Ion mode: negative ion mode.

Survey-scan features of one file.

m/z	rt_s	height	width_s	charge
453.786	1087	2.6e1	11	-
145.927	1087	2.5e1	4	-
218.869	1088	4.2e1	7	-
180.896	1088	3.4e1	10	-
174.873	1088	3.2e1	8	-
488.715	1088	1.4e1	4	-
138.872	1088	1.0e1	3	-
164.847	1088	8.7e0	6	-
128.929	1088	8.1e0	6	-
174.879	1088	3.4e1	4	-
533.720	1088	1.9e1	4	-
128.886	1089	9.3e0	4	-
632.621	1089	8.4e0	5	-
116.926	1090	1.6e1	6	-
671.637	1090	1.5e1	8	-
101.945	1090	1.0e1	5	-
162.893	1090	1.1e1	5	-
502.757	1090	6.6e0	4	-
571.702	1091	1.4e1	6	-
230.868	1091	1.1e1	3	-
580.662	1091	1.0e1	4	-
287.807	1091	8.4e0	4	-
369.758	1092	9.1e0	4	-
570.716	1092	2.7e1	6	-
152.896	1092	2.6e1	13	-
704.591	1092	9.1e0	6	-
578.692	1092	8.8e0	5	-
207.834	1092	8.1e0	5	-
132.869	1093	1.0e1	4	-
605.635	1093	1.1e1	4	-
435.724	1093	1.0e1	3	-
150.918	1094	1.1e1	5	-
718.600	1094	9.1e0	4	-
172.865	1094	7.1e0	7	-
164.894	1094	6.1e0	3	-
218.865	1094	3.2e1	4	-
134.869	1094	1.7e1	4	-
716.621	1094	1.4e1	6	-
145.929	1095	2.2e1	5	-
379.785	1095	1.5e1	5	-
469.787	1095	1.4e1	6	-
134.988	1095	1.1e1	5	-
263.865	1095	5.4e1	5	-
408.765	1095	1.5e1	4	-
252.829	1095	9.1e0	4	-
370.772	1095	6.1e0	4	-
171.874	1096	7.4e0	7	-
146.939	1096	4.8e1	4	-
129.884	1097	8.1e0	3	-
307.857	1097	3.5e1	5	-
334.790	1097	2.7e1	5	-
186.876	1097	6.1e0	7	-
218.869	1098	2.8e1	5	-
183.013	1098	1.1e1	3	-
105.939	1098	7.1e0	8	-
263.868	1099	4.2e1	4	-
469.771	1099	1.0e1	5	-
101.942	1099	1.2e1	5	-
294.829	1101	1.0e1	3	-
230.882	1101	7.1e0	3	-
262.861	1102	3.4e1	7	-
172.872	1102	1.0e1	4	-
130.885	1102	8.1e0	5	-
146.937	1102	5.0e1	11	1
145.930	1102	1.7e1	7	-
128.924	1102	7.1e0	4	-
570.717	1103	1.4e1	6	-
132.872	1103	9.4e0	6	-
162.892	1104	1.9e1	6	-
379.784	1104	9.1e0	5	-
164.888	1104	6.1e0	4	-
334.774	1104	1.2e1	4	-
165.899	1105	6.5e0	4	-
206.969	1106	8.1e0	6	-
129.884	1106	1.0e1	7	-
502.710	1106	6.1e0	5	-
307.860	1107	2.8e1	7	-
116.927	1107	1.3e1	15	-
263.869	1107	2.6e1	9	-
117.935	1108	9.1e0	3	-
162.887	1109	1.2e1	4	-
114.946	1109	7.1e0	5	-
331.790	1109	6.1e0	4	-
116.930	1110	1.2e1	5	-
162.981	1110	9.4e0	7	-
469.777	1110	8.1e0	4	-
134.989	1110	6.1e0	8	-
174.877	1111	2.0e1	9	-
183.011	1111	1.7e1	5	-
145.935	1111	1.5e1	4	-
103.919	1112	1.5e1	7	-
132.868	1112	8.2e0	6	-
159.895	1113	1.1e1	4	-
160.893	1113	1.0e1	4	-
453.784	1113	9.1e0	8	-
105.941	1113	7.1e0	5	-
458.777	1113	6.1e0	4	-
134.864	1113	1.3e1	5	-
117.929	1113	7.1e0	4	-
105.932	1114	7.1e0	3	-
156.889	1115	8.1e0	7	-
401.805	1115	6.1e0	4	-
134.984	1115	6.6e0	5	-
173.868	1116	2.2e1	6	-
129.881	1116	8.8e0	2	-
161.894	1116	6.1e0	4	-
190.928	1116	3.2e1	19	-
162.892	1116	1.6e1	10	-
180.899	1117	1.0e1	5	-
420.794	1117	7.1e0	7	-
136.912	1117	9.1e0	2	-
136.868	1117	6.1e0	4	-
145.929	1118	1.6e1	16	-
334.794	1119	1.2e1	4	-
152.897	1119	1.7e1	9	-
160.894	1119	7.6e0	4	-
171.872	1119	6.1e0	3	-
162.983	1120	9.1e0	4	-
148.901	1120	6.1e0	4	-
186.877	1120	6.1e0	2	-
541.716	1121	9.0e0	4	-
116.929	1123	1.3e1	9	-
173.871	1124	2.3e1	6	-
183.013	1125	2.3e1	8	-
180.900	1125	6.7e0	5	-
105.940	1125	6.1e0	5	-
379.776	1125	6.5e0	3	-
217.864	1126	2.0e1	3	-
129.886	1128	7.1e0	7	-
162.979	1129	9.1e0	5	-
134.865	1129	8.5e0	10	-
152.900	1130	1.5e1	4	-
183.008	1132	1.2e1	5	-
128.925	1132	7.1e0	3	-
161.891	1132	8.6e0	4	-
158.898	1132	6.1e0	5	-
132.873	1132	6.1e0	4	-
137.008	1133	5.1e1	41	-
146.898	1134	9.1e0	3	-
178.975	1134	9.1e0	7	-
162.984	1135	1.2e1	6	-
152.894	1136	1.2e1	3	-
116.926	1136	1.3e1	8	-
160.890	1136	1.2e1	7	-
178.979	1138	7.1e0	3	-
190.924	1138	2.0e1	7	-
161.897	1139	7.1e0	3	-
116.929	1139	1.5e1	4	-
162.980	1139	9.9e0	5	-
146.938	1140	2.3e1	14	-
101.943	1140	9.1e0	5	-
103.923	1141	1.6e1	12	-
145.933	1141	1.3e1	5	-
174.878	1141	1.1e1	4	-
103.918	1141	1.4e1	12	-
352.854	1142	8.3e0	5	-
263.865	1143	2.2e1	2	-
100.935	1143	6.6e0	5	-
307.855	1143	1.2e1	3	-
218.859	1143	9.1e0	6	-
162.981	1144	9.4e0	5	-
173.870	1144	2.0e1	6	-
206.973	1144	1.4e1	15	-
217.855	1145	1.4e1	5	-
144.893	1145	7.1e0	3	-
116.927	1145	1.6e1	4	-
469.786	1146	8.1e0	5	-
218.868	1148	1.6e1	3	-
262.858	1148	1.2e1	4	-
186.879	1148	7.1e0	3	-
101.948	1149	8.1e0	5	-
174.874	1150	1.2e1	6	-
218.875	1151	1.1e1	5	-
160.892	1152	1.1e1	6	-
380.803	1152	6.1e0	4	-
116.926	1152	1.7e1	5	-
134.875	1153	8.4e0	7	-
156.897	1153	7.2e0	10	-
183.020	1154	1.5e1	5	-
206.973	1155	1.2e1	2	-
103.916	1155	1.2e1	2	-
145.935	1156	1.4e1	7	-
178.975	1157	1.3e1	4	-
218.868	1157	7.8e0	4	-
183.014	1157	2.0e1	4	-
116.927	1158	1.7e1	10	-
101.947	1158	9.1e0	4	-
118.993	1159	6.9e0	8	-
134.986	1159	1.2e1	4	-
162.982	1159	9.1e0	4	-
161.893	1161	8.6e0	4	-
178.981	1163	1.2e1	5	-
174.881	1163	1.3e1	3	-
160.891	1164	1.3e1	6	-
190.929	1165	1.9e1	11	-
146.936	1167	1.5e1	2	-
